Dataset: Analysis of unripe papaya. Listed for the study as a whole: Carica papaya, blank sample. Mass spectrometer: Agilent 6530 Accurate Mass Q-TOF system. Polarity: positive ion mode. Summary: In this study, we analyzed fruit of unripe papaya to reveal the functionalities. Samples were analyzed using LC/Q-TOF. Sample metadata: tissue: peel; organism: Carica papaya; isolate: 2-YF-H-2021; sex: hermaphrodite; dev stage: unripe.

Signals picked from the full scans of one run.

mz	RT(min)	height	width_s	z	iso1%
408.308	38.64	1.6e3	2	-	-
274.273	38.64	1.9e3	10	-	-
239.130	38.66	1.7e3	7	-	-
748.037	38.66	1.6e3	11	-	-
574.535	38.67	1.2e3	14	-	-
130.159	38.70	1.5e3	16	-	-
408.306	38.71	1.7e3	4	-	-
924.015	38.72	2.4e3	20	-	-
239.126	38.73	1.5e3	2	-	-
488.390	38.75	1.5e3	3	-	-
408.312	38.75	1.3e3	1	-	-
239.129	38.77	1.8e3	12	-	-
488.396	38.77	1.7e3	6	-	-
218.210	38.78	1.5e3	12	-	-
528.412	38.81	1.7e3	5	-	-
764.522	38.81	1.2e3	9	-	-
664.453	38.82	1.2e3	6	-	-
732.094	38.83	1.2e3	3	-	-
274.275	38.84	1.7e3	3	-	-
141.112	38.85	1.4e3	16	-	-
391.283	38.87	1.3e3	8	-	-
408.310	38.89	1.7e3	10	-	-
528.406	38.89	1.5e3	1	-	-
764.521	38.90	1.5e3	5	-	-
694.141	38.91	1.9e3	19	-	-
748.038	38.93	1.6e3	9	-	-
274.274	38.94	1.6e3	2	-	-
616.461	38.95	1.6e3	7	-	-
396.331	38.99	2.2e3	115	-	-
763.516	39.00	2.6e3	39	-	-
274.273	39.02	2.0e3	10	-	-
142.098	39.02	1.2e3	11	-	-
440.357	39.03	2.5e3	122	-	-
748.039	39.03	1.5e3	7	-	-
660.490	39.03	1.2e3	26	-	-
572.435	39.07	2.2e3	129	-	-
239.129	39.07	1.6e3	12	-	-
408.310	39.07	1.8e3	8	-	-
158.964	39.07	1.4e3	10	-	-
427.377	39.11	1.9e3	21	-	-
664.457	39.12	2.0e3	28	-	-
528.410	39.19	1.8e3	20	-	-
528.409	39.24	1.8e3	8	-	-
924.014	39.24	2.1e3	20	-	-
218.210	39.24	1.7e3	20	-	-
274.271	39.26	2.1e3	2	-	-
408.308	39.26	2.0e3	7	-	-
748.035	39.27	1.6e3	16	-	-
694.141	39.27	1.9e3	20	1	42
424.360	39.28	1.4e3	16	-	-
616.462	39.29	1.6e3	35	-	-
246.242	39.29	1.4e3	7	-	-
274.274	39.29	1.7e3	9	-	-
142.098	39.31	1.3e3	20	-	-
352.305	39.32	1.6e3	23	-	-
484.384	39.34	2.1e3	13	-	-
612.499	39.34	1.2e3	5	-	-
239.129	39.35	1.8e3	15	-	-
664.455	39.35	1.5e3	7	-	-
391.284	39.38	1.6e3	31	-	-
694.141	39.39	2.2e3	20	-	-
246.242	39.43	1.2e3	9	-	-
391.285	39.44	1.3e3	10	-	-
158.963	39.45	1.3e3	11	-	-
408.313	39.49	1.6e3	2	-	-
115.086	39.49	2.4e3	34	-	-
239.128	39.49	1.8e3	6	-	-
274.274	39.49	1.8e3	11	-	-
763.518	39.50	1.5e3	11	-	-
502.408	39.51	1.6e3	12	-	-
246.243	39.51	1.2e3	3	-	-
352.306	39.52	1.2e3	4	-	-
663.453	39.53	1.6e3	11	-	-
239.131	39.53	1.3e3	2	-	-
528.409	39.54	2.1e3	16	-	-
142.097	39.54	1.3e3	7	-	-
524.454	39.54	1.2e3	6	-	-
924.015	39.55	2.2e3	20	-	-
239.128	39.55	1.1e3	2	-	-
218.211	39.56	1.7e3	18	-	-
163.075	39.58	1.6e3	51	-	-
480.427	39.60	1.5e3	7	-	-
660.492	39.60	1.2e3	8	-	-
408.309	39.61	2.0e3	9	-	-
391.282	39.61	1.6e3	5	-	-
502.404	39.62	1.4e3	3	-	-
274.273	39.63	1.8e3	9	-	-
218.209	39.63	2.1e3	4	-	-
436.398	39.63	1.3e3	10	-	-
427.377	39.65	2.0e3	21	-	-
748.037	39.66	1.7e3	20	-	-
246.242	39.66	1.5e3	9	-	-
158.964	39.66	1.3e3	3	-	-
352.305	39.68	1.8e3	35	-	-
239.131	39.68	1.5e3	4	-	-
239.128	39.70	1.4e3	3	-	-
408.310	39.73	1.8e3	8	-	-
616.461	39.73	1.5e3	6	-	-
748.039	39.73	1.6e3	9	-	-
158.963	39.76	1.4e3	20	-	-
246.242	39.76	1.3e3	15	-	-
142.098	39.77	1.5e3	12	-	-
660.495	39.77	1.2e3	7	-	-
616.461	39.79	1.6e3	7	-	-
528.411	39.80	1.8e3	19	-	-
748.036	39.84	1.6e3	16	-	-
239.131	39.85	1.2e3	4	-	-
427.378	39.87	1.8e3	8	-	-
218.210	39.90	1.7e3	15	-	-
230.246	39.92	1.2e3	3	-	-
616.467	39.94	1.2e3	4	-	-
239.129	39.95	1.5e3	11	-	-
660.491	39.96	1.2e3	7	-	-
246.241	39.97	1.2e3	2	-	-
246.243	39.97	1.3e3	4	-	-
408.309	39.98	1.8e3	4	-	-
274.273	40.01	1.8e3	20	-	-
924.019	40.05	1.5e3	2	-	-
427.374	40.05	1.3e3	1	-	-
528.408	40.06	1.8e3	7	-	-
660.494	40.07	1.3e3	4	-	-
748.037	40.08	1.8e3	10	-	-
239.132	40.09	1.3e3	3	-	-
158.963	40.10	1.3e3	5	-	-
261.109	40.10	1.3e3	13	-	-
142.098	40.10	1.2e3	19	-	-
228.194	40.15	1.2e3	3	-	-
239.128	40.16	1.6e3	3	-	-
391.284	40.16	2.0e3	26	-	-
246.242	40.17	1.3e3	16	-	-
528.411	40.18	1.8e3	9	-	-
142.096	40.18	1.2e3	4	-	-
616.462	40.22	1.4e3	19	-	-
158.963	40.22	1.4e3	11	-	-
142.098	40.22	1.2e3	2	-	-
239.131	40.28	1.5e3	3	-	-
408.304	40.33	1.4e3	2	-	-
663.455	40.33	1.2e3	2	-	-
748.040	40.35	1.3e3	2	-	-
239.129	40.36	1.7e3	13	-	-
748.033	40.36	1.5e3	2	-	-
158.963	40.37	1.3e3	5	-	-
371.315	40.37	2.0e3	6	-	-
484.384	40.39	2.2e3	90	-	-
660.488	40.42	1.2e3	28	-	-
352.302	40.47	1.2e3	2	-	-
414.270	40.47	1.2e3	7	-	-
803.543	40.48	1.2e3	8	-	-
279.160	40.49	1.6e3	10	-	-
393.291	40.50	2.7e3	7	-	-
924.016	40.50	2.3e3	20	-	-
528.411	40.51	2.0e3	31	-	-
429.239	40.51	1.4e3	8	-	-
436.342	40.51	1.3e3	6	-	-
424.279	40.51	1.2e3	2	-	-
396.331	40.51	2.3e3	88	-	-
408.308	40.54	1.8e3	20	-	-
572.436	40.57	2.0e3	19	-	-
616.462	40.57	1.5e3	11	-	-
142.098	40.57	1.2e3	35	-	-
484.388	40.58	1.5e3	2	-	-
239.129	40.59	1.2e3	8	-	-
115.086	40.63	2.3e3	9	-	-
185.115	40.63	1.3e3	1	-	-
218.210	40.66	1.8e3	16	-	-
616.458	40.67	1.2e3	1	-	-
694.140	40.68	2.1e3	20	-	-
185.117	40.69	1.7e3	4	-	-
246.242	40.73	1.2e3	5	-	-
274.273	40.73	2.0e3	20	-	-
218.209	40.73	1.7e3	5	-	-
748.036	40.73	1.5e3	20	-	-
185.114	40.74	1.8e3	2	-	-
230.246	40.74	1.2e3	9	-	-
450.363	40.76	2.2e3	14	-	-
465.334	40.77	1.4e3	8	-	-
185.116	40.78	2.2e3	8	-	-
445.406	40.78	2.5e3	14	-	-
616.458	40.80	1.4e3	9	-	-
158.963	40.80	1.5e3	18	-	-
458.418	40.81	1.9e3	14	-	-
748.042	40.81	1.5e3	2	-	-
465.339	40.81	1.2e3	2	-	-
528.410	40.82	1.9e3	20	-	-
572.435	40.82	1.8e3	14	-	-
163.075	40.82	1.3e3	6	-	-
352.305	40.85	1.3e3	15	-	-
616.466	40.86	1.6e3	6	-	-
472.435	40.87	2.8e3	17	-	-
440.358	40.87	2.1e3	15	-	-
261.109	40.88	1.3e3	6	-	-
218.211	40.91	1.9e3	20	-	-
500.465	40.95	2.1e3	8	-	-
616.462	40.96	1.3e3	20	-	-
274.273	40.98	1.8e3	20	-	-
440.357	40.98	1.8e3	57	-	-
748.037	40.99	1.7e3	16	-	-
500.469	41.00	1.7e3	2	-	-
572.431	41.00	1.4e3	3	-	-
111.091	41.01	2.4e3	14	-	-
